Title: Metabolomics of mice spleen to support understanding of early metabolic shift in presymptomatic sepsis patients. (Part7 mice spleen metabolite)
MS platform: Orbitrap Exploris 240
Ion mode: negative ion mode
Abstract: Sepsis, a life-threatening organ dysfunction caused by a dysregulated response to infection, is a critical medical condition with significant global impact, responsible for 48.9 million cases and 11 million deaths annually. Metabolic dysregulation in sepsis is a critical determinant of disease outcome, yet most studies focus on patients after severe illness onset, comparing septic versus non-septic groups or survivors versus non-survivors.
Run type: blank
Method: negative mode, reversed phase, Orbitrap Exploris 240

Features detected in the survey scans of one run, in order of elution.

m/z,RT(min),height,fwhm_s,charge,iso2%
221.852,1.24,3.1e4,3,-,-
117.000,1.24,3.0e4,3,-,-
233.877,1.24,2.8e4,3,-,-
222.902,1.24,2.5e4,3,-,-
223.943,1.24,2.3e4,4,-,-
184.879,1.25,6.5e4,4,-,-
133.903,1.25,3.2e4,5,-,-
416.797,1.30,4.0e4,35,-,-
469.782,1.31,2.2e4,13,-,-
418.796,1.33,2.2e4,44,-,-
181.925,1.37,7.8e4,5,-,-
225.934,1.37,7.7e4,3,-,-
235.962,1.37,5.3e4,3,-,-
219.899,1.37,4.0e4,3,-,-
274.859,1.38,7.8e4,192,1,-
200.933,1.38,5.0e4,26,-,-
246.965,1.38,3.8e4,62,-,-
481.818,1.38,3.3e4,2,-,-
270.866,1.38,2.4e4,8,-,-
349.868,1.39,8.8e4,7,-,-
210.885,1.39,8.4e4,6,-,-
138.907,1.39,7.9e4,5,-,-
159.869,1.39,7.3e4,15,-,-
196.941,1.39,7.1e4,25,-,-
197.890,1.39,6.8e4,5,-,-
163.929,1.39,6.7e4,3,-,-
339.838,1.39,6.0e4,5,-,-
212.882,1.39,6.0e4,6,-,-
207.976,1.39,5.9e4,47,-,-
92.920,1.39,5.7e4,4,-,-
179.981,1.39,5.7e4,26,-,-
308.864,1.39,5.6e4,14,-,-
210.950,1.39,5.3e4,5,-,-
315.085,1.39,5.0e4,3,-,-
238.858,1.39,4.9e4,4,-,-
207.919,1.39,4.8e4,5,-,-
138.860,1.39,4.7e4,5,-,-
228.960,1.39,4.5e4,6,-,-
100.905,1.39,3.6e4,7,-,-
149.887,1.39,3.5e4,6,-,-
152.978,1.39,3.5e4,13,-,-
159.887,1.39,3.3e4,11,-,-
240.855,1.39,3.0e4,6,-,-
321.872,1.39,2.9e4,5,-,-
159.916,1.39,2.9e4,4,-,-
185.947,1.39,2.8e4,11,-,-
360.082,1.39,2.8e4,3,-,-
209.927,1.39,2.8e4,9,-,-
298.835,1.39,2.4e4,8,-,-
340.837,1.39,2.2e4,5,-,-
121.913,1.39,2.2e4,22,-,-
341.835,1.39,2.2e4,4,-,-
183.848,1.40,8.5e4,4,-,-
257.914,1.40,7.8e4,256,-,-
189.858,1.40,6.8e4,4,-,-
153.900,1.40,6.4e4,4,-,-
193.877,1.40,5.8e4,5,-,-
248.887,1.40,5.1e4,5,-,-
178.880,1.40,4.8e4,11,-,-
185.845,1.40,4.7e4,5,-,-
258.916,1.40,4.2e4,5,-,-
232.764,1.40,3.4e4,8,-,-
130.875,1.40,3.1e4,4,-,-
204.897,1.40,2.8e4,3,-,-
316.801,1.40,2.6e4,11,-,-
172.938,1.40,2.3e4,6,-,-
188.908,1.42,2.5e4,8,-,-
326.830,1.43,9.0e4,6,-,-
229.892,1.43,8.1e4,3,-,-
334.838,1.43,7.0e4,14,-,-
255.934,1.43,6.8e4,2,-,-
273.901,1.43,4.5e4,2,-,-
183.905,1.43,3.5e4,3,-,-
336.836,1.43,3.0e4,9,-,-
265.868,1.43,2.6e4,4,-,-
203.906,1.43,2.3e4,15,-,-
221.860,1.43,2.2e4,3,-,-
255.840,1.44,3.5e4,3,-,-
253.843,1.44,3.2e4,3,-,-
343.995,1.45,8.9e4,12,1,-
115.921,1.54,2.2e4,11,-,-
220.909,1.55,8.1e4,32,-,-
146.931,1.55,7.1e4,11,-,-
125.899,1.55,6.8e4,194,-,-
159.894,1.55,6.6e4,5,-,-
156.895,1.55,6.5e4,4,-,-
103.920,1.55,6.5e4,176,-,-
136.902,1.55,6.0e4,11,-,-
205.936,1.55,5.7e4,12,-,-
190.888,1.55,5.0e4,3,-,-
117.936,1.55,4.1e4,170,-,-
159.860,1.55,3.9e4,17,-,-
161.894,1.55,3.8e4,7,-,-
158.893,1.55,3.7e4,4,-,-
191.936,1.55,3.4e4,4,-,-
203.889,1.55,3.3e4,9,-,-
432.791,1.55,2.9e4,6,-,-
187.889,1.55,2.8e4,9,-,-
129.056,1.55,2.7e4,12,-,-
106.944,1.55,2.7e4,17,-,-
467.788,1.55,2.6e4,4,-,-
221.877,1.55,2.4e4,6,-,-
213.918,1.55,2.4e4,4,-,-
332.796,1.55,2.2e4,17,-,-
350.858,1.55,2.2e4,10,-,-
453.786,1.56,8.2e4,156,-,-
498.785,1.56,7.5e4,14,1,88
160.893,1.56,7.4e4,4,-,-
263.866,1.56,5.2e4,8,-,-
469.781,1.56,4.4e4,5,-,-
295.882,1.56,4.2e4,18,-,-
342.825,1.56,3.1e4,11,-,-
188.888,1.56,3.0e4,4,-,-
539.788,1.56,2.9e4,4,-,-
88.933,1.56,2.8e4,9,-,-
646.686,1.56,2.8e4,7,-,-
459.799,1.56,2.7e4,4,-,-
658.717,1.56,2.3e4,43,-,-
169.945,1.56,2.3e4,5,-,-
89.941,1.56,2.2e4,16,-,-
274.960,1.57,2.9e4,29,-,-
102.934,1.65,8.3e4,58,-,-
208.934,1.65,2.2e4,22,-,-
216.870,1.66,3.8e4,40,-,-
660.710,1.66,2.2e4,37,-,-
119.907,1.68,3.1e4,7,-,-
145.941,1.73,4.7e4,38,-,-
328.829,1.79,3.8e4,37,-,-
184.856,1.83,2.2e4,52,-,-
203.087,1.85,2.4e4,7,-,-
521.774,1.88,2.8e4,25,-,-
177.957,1.90,3.3e4,18,-,-
218.868,1.90,2.9e4,26,-,-
221.947,1.91,6.7e4,29,-,-
165.844,1.92,8.1e4,131,-,-
283.856,1.92,7.5e4,100,-,-
228.846,1.92,7.1e4,149,-,-
203.844,1.92,3.9e4,57,-,-
257.819,1.94,8.8e4,53,-,-
265.851,1.94,6.6e4,121,-,-
164.836,1.94,6.2e4,37,-,-
223.839,1.94,3.4e4,52,-,-
255.822,1.95,7.5e4,70,-,-
211.918,1.98,4.2e4,29,-,-
167.928,1.98,2.5e4,25,-,-
218.869,2.07,3.1e4,22,-,-
267.848,2.08,3.9e4,125,-,-
199.805,2.15,5.9e4,51,-,-
179.842,2.15,4.0e4,64,-,-
177.845,2.15,3.9e4,91,-,-
134.895,2.15,2.5e4,41,-,-
208.934,2.22,2.5e4,32,-,-
261.851,2.32,2.4e4,35,-,-
200.851,2.33,2.5e4,54,-,-
119.908,2.36,8.4e4,20,-,-
171.879,2.36,5.5e4,154,-,-
99.926,2.36,3.3e4,13,-,-
114.949,2.36,2.2e4,28,-,-
191.867,2.38,3.1e4,155,-,-
141.912,2.40,6.7e4,193,-,-
157.863,2.42,5.7e4,135,-,-
130.936,2.42,3.5e4,20,-,-
101.934,2.42,3.2e4,13,-,-
147.947,2.42,2.3e4,36,-,-
230.843,2.44,5.9e4,86,-,-
126.874,2.44,4.2e4,65,-,-
218.867,2.44,3.5e4,17,-,-
211.831,2.44,3.1e4,32,-,-
173.876,2.46,4.2e4,94,-,-
601.717,2.46,2.4e4,11,-,-
216.870,2.47,4.4e4,26,-,-
145.941,2.54,5.7e4,44,-,-
212.877,2.55,2.7e4,70,-,-
265.890,2.60,9.4e4,154,-,-
242.887,2.60,8.1e4,155,-,-
145.881,2.60,6.8e4,146,-,-
210.879,2.60,6.8e4,97,-,-
216.871,2.60,3.8e4,30,-,-
267.887,2.60,3.2e4,154,-,-
163.897,2.60,3.2e4,28,-,-
218.868,2.60,3.1e4,70,-,-
255.861,2.60,2.9e4,63,-,-
217.871,2.61,3.0e4,137,-,-
102.933,2.64,7.6e4,3,-,-
210.884,2.65,2.8e4,18,-,-
509.797,2.83,3.1e4,80,-,-
469.781,2.85,2.6e4,43,-,-
208.935,2.85,2.4e4,23,-,-
257.857,2.91,3.1e4,72,-,-
169.907,2.95,7.3e4,172,-,-
117.929,2.95,3.7e4,133,-,-
556.720,3.00,3.0e4,56,-,-
195.907,3.02,4.3e4,167,-,-
171.904,3.02,2.4e4,49,-,-
216.871,3.06,3.7e4,12,-,-
155.910,3.07,5.8e4,156,-,-
102.934,3.08,8.6e4,13,-,-
210.885,3.12,3.1e4,19,-,-
216.870,3.16,3.7e4,20,-,-
119.908,3.17,4.1e4,8,-,-
